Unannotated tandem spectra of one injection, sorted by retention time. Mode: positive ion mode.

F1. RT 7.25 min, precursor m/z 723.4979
117.980 (7) 127.091 (7) 299.058 (10) 299.085 (7) 331.801 (6) 377.875 (7) 409.145 (7) 439.203 (13) 440.196 (9) 456.853 (7) 461.831 (7) 495.270 (37) 496.273 (8) 526.341 (6) 551.326 (21) 552.328 (11) 562.054 (6) 607.385 (43) 608.385 (20) 661.252 (7) 663.450 (100) 664.457 (59) 664.536 (6) 665.462 (8) 665.480 (7) 685.449 (15) 686.454 (7) 721.383 (10)

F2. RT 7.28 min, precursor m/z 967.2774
223.062 (24) 239.093 (12) 281.052 (11) 285.012 (14) 297.083 (10) 299.062 (35) 300.061 (9) 355.070 (86) 356.069 (36) 357.066 (20) 359.028 (31) 360.027 (9) 371.101 (100) 372.101 (40) 373.093 (22) 429.088 (70) 430.091 (26) 431.086 (27) 432.081 (10) 445.122 (45) 446.123 (18) 447.118 (10) 503.115 (9) 504.105 (9) 519.142 (10) 890.224 (15) 891.231 (8) 951.278 (10)

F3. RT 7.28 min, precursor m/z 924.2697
223.063 (15) 225.039 (11) 239.092 (11) 266.998 (8) 281.050 (10) 285.010 (17) 297.077 (6) 299.061 (37) 300.063 (11) 341.017 (6) 343.015 (9) 355.071 (100) 356.071 (22) 357.069 (18) 359.025 (28) 360.029 (7) 371.102 (94) 372.103 (28) 373.098 (20) 429.089 (48) 430.092 (16) 431.080 (11) 445.122 (56) 446.120 (28) 447.107 (7) 503.107 (7) 505.105 (7) 924.267 (15)

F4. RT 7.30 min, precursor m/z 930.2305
225.041 (17) 281.049 (17) 285.009 (17) 286.007 (15) 297.083 (21) 299.060 (29) 300.060 (27) 301.052 (18) 355.070 (100) 356.073 (44) 357.069 (72) 359.031 (13) 371.103 (55) 372.102 (64) 373.098 (73) 374.099 (37) 429.087 (29) 430.089 (36) 431.083 (48) 432.088 (17) 445.118 (14) 446.122 (27) 447.122 (39) 448.120 (27) 891.222 (13) 926.269 (16) 927.272 (18) 930.229 (74)

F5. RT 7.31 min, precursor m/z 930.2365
223.065 (18) 241.094 (16) 285.013 (13) 299.065 (37) 301.061 (14) 355.071 (78) 356.067 (55) 357.068 (47) 358.069 (15) 359.026 (27) 360.031 (18) 361.029 (18) 371.101 (100) 372.104 (47) 373.099 (63) 374.105 (25) 429.084 (18) 430.095 (38) 431.088 (31) 445.121 (23) 446.122 (30) 447.118 (45) 448.121 (16) 449.112 (13) 504.110 (16) 926.267 (30) 927.264 (13) 930.227 (96)

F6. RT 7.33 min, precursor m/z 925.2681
149.044 (10) 167.051 (15) 223.062 (30) 225.042 (33) 268.001 (13) 281.048 (13) 285.008 (29) 286.009 (12) 297.080 (12) 299.062 (66) 300.061 (11) 301.056 (10) 341.025 (16) 355.071 (100) 356.072 (32) 357.069 (15) 359.030 (36) 360.032 (11) 361.024 (13) 371.101 (97) 372.101 (34) 373.100 (18) 429.087 (41) 430.082 (14) 445.121 (51) 446.126 (23) 447.120 (10) 925.269 (15)

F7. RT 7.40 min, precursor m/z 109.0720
97.003 (5) 98.505 (12) 109.072 (100)

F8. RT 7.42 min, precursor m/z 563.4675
145.099 (4) 153.053 (4) 209.117 (33) 210.121 (5) 237.112 (64) 238.112 (9) 255.127 (6) 281.300 (29) 282.281 (100) 283.278 (25) 293.177 (34) 294.170 (10) 299.307 (24) 309.325 (14) 310.312 (80) 311.314 (15) 327.338 (26) 507.411 (24) 508.404 (9) 563.471 (61)

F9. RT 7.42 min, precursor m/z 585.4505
106.061 (5) 107.964 (3) 175.010 (3) 182.955 (4) 225.029 (3) 246.937 (3) 270.120 (4) 278.896 (4) 279.280 (4) 321.130 (4) 327.862 (3) 329.942 (3) 337.144 (3) 352.933 (3) 354.059 (7) 363.058 (3) 393.974 (6) 416.874 (3) 422.114 (3) 424.828 (4) 512.799 (3) 519.984 (4) 522.995 (3) 536.953 (8) 540.997 (4) 558.031 (8) 572.949 (5) 585.447 (100)

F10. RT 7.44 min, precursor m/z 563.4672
191.106 (7) 209.114 (41) 210.120 (10) 219.101 (6) 237.113 (52) 238.127 (6) 281.295 (23) 282.280 (100) 283.284 (18) 283.340 (4) 293.176 (26) 294.178 (6) 299.305 (25) 309.330 (19) 310.313 (76) 311.310 (13) 327.337 (21) 490.020 (4) 507.401 (17) 560.482 (4) 560.509 (5) 563.469 (32)

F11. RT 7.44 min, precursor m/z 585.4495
125.985 (7) 144.940 (7) 147.050 (7) 190.891 (7) 191.903 (5) 233.022 (5) 235.201 (7) 243.940 (6) 249.990 (6) 259.951 (9) 261.858 (8) 271.041 (6) 308.298 (6) 331.975 (7) 345.946 (7) 408.742 (7) 447.950 (7) 484.989 (8) 502.736 (6) 502.857 (8) 564.488 (6) 565.471 (7) 566.853 (6) 582.278 (7) 582.624 (6) 582.696 (5) 583.364 (6) 585.445 (100)

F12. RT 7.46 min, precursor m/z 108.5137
86.501 (88) 97.006 (100) 97.509 (70) 99.510 (63) 106.011 (86)

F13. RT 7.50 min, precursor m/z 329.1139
90.974 (8) 120.064 (5) 121.083 (5) 164.012 (5) 189.022 (4) 196.170 (5) 212.070 (5) 215.058 (6) 236.883 (10) 238.091 (5) 258.063 (5) 258.129 (6) 259.160 (4) 263.874 (6) 267.093 (6) 268.096 (5) 282.119 (9) 283.125 (10) 284.879 (6) 285.070 (6) 288.089 (12) 299.079 (20) 299.882 (8) 313.086 (10) 314.092 (20) 315.102 (8) 327.234 (8) 329.115 (100)

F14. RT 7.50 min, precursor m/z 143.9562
84.076 (5) 102.062 (5) 114.959 (6) 115.958 (7) 117.971 (5) 121.963 (100) 131.959 (23)

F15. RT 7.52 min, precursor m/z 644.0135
158.890 (10) 177.970 (6) 188.106 (11) 217.905 (9) 283.866 (9) 331.229 (9) 357.980 (7) 365.816 (7) 435.755 (8) 458.184 (9) 460.241 (7) 466.147 (11) 477.393 (11) 510.255 (8) 510.738 (7) 514.622 (8) 520.735 (8) 531.207 (7) 553.719 (10) 557.733 (10) 560.982 (7) 562.641 (8) 563.656 (8) 565.695 (7) 600.178 (7) 621.634 (7) 634.149 (7) 644.013 (100)

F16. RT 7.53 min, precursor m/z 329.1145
150.075 (4) 190.881 (3) 193.960 (3) 208.884 (4) 213.069 (3) 224.114 (4) 226.887 (4) 229.024 (3) 231.805 (4) 240.889 (4) 246.852 (6) 260.923 (4) 271.071 (5) 280.848 (3) 282.888 (7) 283.073 (4) 283.855 (4) 283.890 (5) 284.874 (7) 288.086 (7) 289.091 (4) 299.070 (18) 313.081 (5) 314.092 (32) 315.101 (6) 316.101 (3) 325.824 (3) 329.113 (100)

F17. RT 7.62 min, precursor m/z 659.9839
133.102 (7) 170.943 (6) 220.991 (6) 224.011 (9) 255.909 (7) 292.949 (8) 385.879 (6) 418.721 (7) 457.272 (7) 461.377 (10) 486.691 (7) 506.155 (6) 513.781 (8) 526.751 (7) 528.393 (8) 529.725 (6) 553.720 (7) 561.800 (6) 571.739 (7) 580.196 (6) 591.300 (9) 598.651 (6) 601.995 (10) 604.181 (10) 609.952 (8) 620.633 (6) 631.196 (8) 659.986 (100)

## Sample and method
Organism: Homo sapiens
MS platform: maXis
Clinical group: healthy
Material: urine
Data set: DrugMetabolism
Tags: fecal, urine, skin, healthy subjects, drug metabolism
